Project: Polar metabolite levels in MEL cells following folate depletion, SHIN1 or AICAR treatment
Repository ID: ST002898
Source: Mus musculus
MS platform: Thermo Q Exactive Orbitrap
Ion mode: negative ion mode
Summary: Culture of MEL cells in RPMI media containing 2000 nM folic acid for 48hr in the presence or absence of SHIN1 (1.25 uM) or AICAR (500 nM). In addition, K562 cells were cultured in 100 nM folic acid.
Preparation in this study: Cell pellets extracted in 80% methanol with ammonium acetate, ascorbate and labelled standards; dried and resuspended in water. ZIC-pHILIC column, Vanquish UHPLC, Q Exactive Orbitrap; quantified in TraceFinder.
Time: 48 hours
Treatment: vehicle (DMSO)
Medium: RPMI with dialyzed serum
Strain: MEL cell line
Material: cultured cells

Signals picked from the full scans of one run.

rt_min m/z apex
3.79 345.046 3.4e6
3.79 175.024 3.0e6
3.84 129.019 5.2e6
3.91 215.067 1.1e7
3.91 185.009 7.6e6
3.91 75.009 4.6e6
3.98 103.003 7.5e6
4.01 220.046 4.8e6
4.01 144.030 2.8e6
4.06 103.003 1.5e7
4.06 160.025 2.4e6
4.08 75.009 2.6e7
4.13 75.008 4.8e7
4.15 103.003 2.8e7
4.17 156.030 4.7e6
4.17 346.078 2.2e6
4.17 200.020 1.8e6
4.20 245.030 1.3e6
4.22 75.009 8.0e7
4.25 409.079 1.1e6
4.27 75.009 9.0e7
4.27 117.019 3.7e6
4.29 422.094 2.9e6
4.29 225.051 9.6e5
4.32 75.009 1.2e8
4.32 104.007 2.4e6
4.34 330.046 1.1e6
4.36 141.067 2.8e6
4.36 153.990 1.5e6
4.41 154.998 4.7e6
4.44 219.014 3.5e6
4.46 75.009 1.6e8
4.46 130.998 4.1e6
4.46 277.020 1.5e6
4.48 133.014 4.6e6
4.51 142.998 3.0e6
4.51 71.014 2.3e6
4.51 157.014 1.0e6
4.53 89.024 2.4e7
4.53 94.980 2.8e6
4.55 75.009 1.7e8
4.55 103.003 1.1e8
4.55 76.012 4.1e6
4.55 215.067 4.1e6
4.55 409.026 1.3e6
4.60 133.014 9.7e6
4.60 135.030 3.3e6
4.60 251.040 1.1e6
4.65 72.993 1.6e7
4.65 94.980 4.1e6
4.65 74.001 3.7e6
4.65 99.009 3.3e6
4.65 118.022 2.7e6
4.65 115.003 2.6e6
4.67 71.014 8.0e6
4.67 275.021 4.4e6
4.67 274.025 1.1e6
4.70 189.004 3.0e7
4.70 363.037 2.6e7
4.70 133.014 1.6e7
4.70 379.015 1.4e7
4.70 161.009 8.4e6
4.70 411.041 6.8e6
4.70 362.041 6.7e6
4.70 291.052 1.4e6
4.70 419.027 1.2e6
4.70 243.012 9.6e5
4.72 72.993 1.6e7
4.72 186.040 2.8e6
4.72 90.028 2.6e6
4.74 117.019 7.0e7
4.74 71.014 1.0e7
4.74 110.975 2.0e6
4.77 221.030 5.0e7
4.77 443.067 2.3e7
4.77 149.045 1.4e7
4.77 135.030 6.5e6
4.77 465.049 3.9e6
4.77 99.009 3.7e6
4.79 451.053 2.4e7
4.79 450.057 6.2e6
4.79 94.980 5.9e6
4.79 115.003 3.6e6
4.79 190.035 2.5e6
4.79 335.062 2.5e6
4.79 142.014 2.1e6
4.79 204.051 1.0e6
4.81 89.024 7.4e7
4.81 101.024 1.2e6
4.81 564.089 1.1e6
4.86 565.085 3.7e6
4.86 480.079 2.0e6
4.86 391.032 1.2e6
4.93 137.035 1.9e6
4.96 89.024 4.9e7
4.96 174.099 8.6e6
4.96 105.019 4.7e6
4.96 115.003 4.7e6
4.96 72.993 4.1e6
4.96 250.056 2.6e6
4.96 173.009 2.3e6
4.96 421.043 1.1e6
4.98 94.980 5.8e6
5.10 99.009 1.3e6
5.22 261.042 2.3e6
5.24 94.980 5.6e6
5.24 316.067 3.8e6
5.24 128.035 1.8e6
5.24 334.078 1.6e6
5.24 146.046 1.3e6
5.32 202.035 1.2e6
5.41 171.077 4.5e6
5.41 289.037 1.8e6
5.41 128.035 1.7e6
5.44 147.030 6.1e6
5.46 127.051 2.7e6
5.46 319.047 1.3e6
5.48 109.040 2.0e6
5.48 220.046 1.2e6
5.53 130.087 8.4e6
5.53 137.104 6.7e6
5.82 94.980 3.6e6
5.87 203.019 1.4e6
5.87 187.025 9.8e5
5.97 89.024 9.8e6
6.13 89.024 1.0e7
6.23 191.019 5.4e6
6.23 111.009 1.7e6
6.23 147.030 1.6e6
6.23 190.035 1.6e6
6.23 112.988 1.2e6
6.23 177.040 1.2e6
6.25 129.019 8.5e6
6.25 200.020 4.6e6
6.25 392.047 2.9e6
6.25 233.030 1.7e6
6.25 363.037 1.2e6
6.28 347.025 1.6e6
6.30 99.009 1.5e6
6.33 173.009 4.2e6
6.33 355.052 3.5e6
6.33 142.998 1.7e6
6.35 254.015 4.2e6
6.40 201.088 3.1e6
6.42 94.980 1.4e6
6.45 89.024 1.1e7
6.54 163.025 1.1e7
6.61 187.042 3.1e6
6.61 261.042 2.3e6
7.08 306.063 1.1e6
7.20 201.025 1.0e6
7.24 307.067 1.3e6
7.24 231.051 9.8e5
7.27 128.035 1.7e7
7.27 127.003 1.5e7
7.27 269.077 7.6e6
7.27 111.008 3.1e6
7.27 122.085 2.3e6
7.27 250.056 1.5e6
7.27 88.004 1.2e6
7.27 258.061 1.1e6
7.31 187.024 3.6e8
7.31 159.010 5.0e7
7.31 154.998 4.1e7
7.31 169.014 2.3e7
7.31 159.029 2.0e7
7.31 158.014 1.2e7
7.31 375.057 1.0e7
7.31 89.024 5.6e6
7.31 186.017 4.2e6
7.31 157.014 3.4e6
7.31 260.021 3.0e6
7.31 223.045 2.8e6
7.31 147.030 2.2e6
7.31 185.009 2.1e6
7.31 124.988 1.7e6
7.31 143.035 1.7e6
7.31 146.009 1.6e6
7.31 259.025 1.6e6
7.31 141.019 1.6e6
7.31 307.047 1.6e6
7.31 408.058 1.5e6
7.31 98.001 1.5e6
7.31 115.003 1.5e6
7.31 207.051 1.3e6
7.31 132.030 1.2e6
7.31 172.025 1.2e6
7.31 118.014 1.2e6
7.31 202.011 9.5e5
7.35 175.024 7.3e7
7.35 142.998 1.2e7
7.35 363.056 4.0e6
7.35 304.067 2.8e6
7.35 104.035 2.6e6
7.35 203.019 2.6e6
7.35 174.017 1.7e6
7.35 275.040 1.0e6
7.35 399.078 1.0e6
7.39 176.020 7.8e6
7.39 161.009 7.7e6
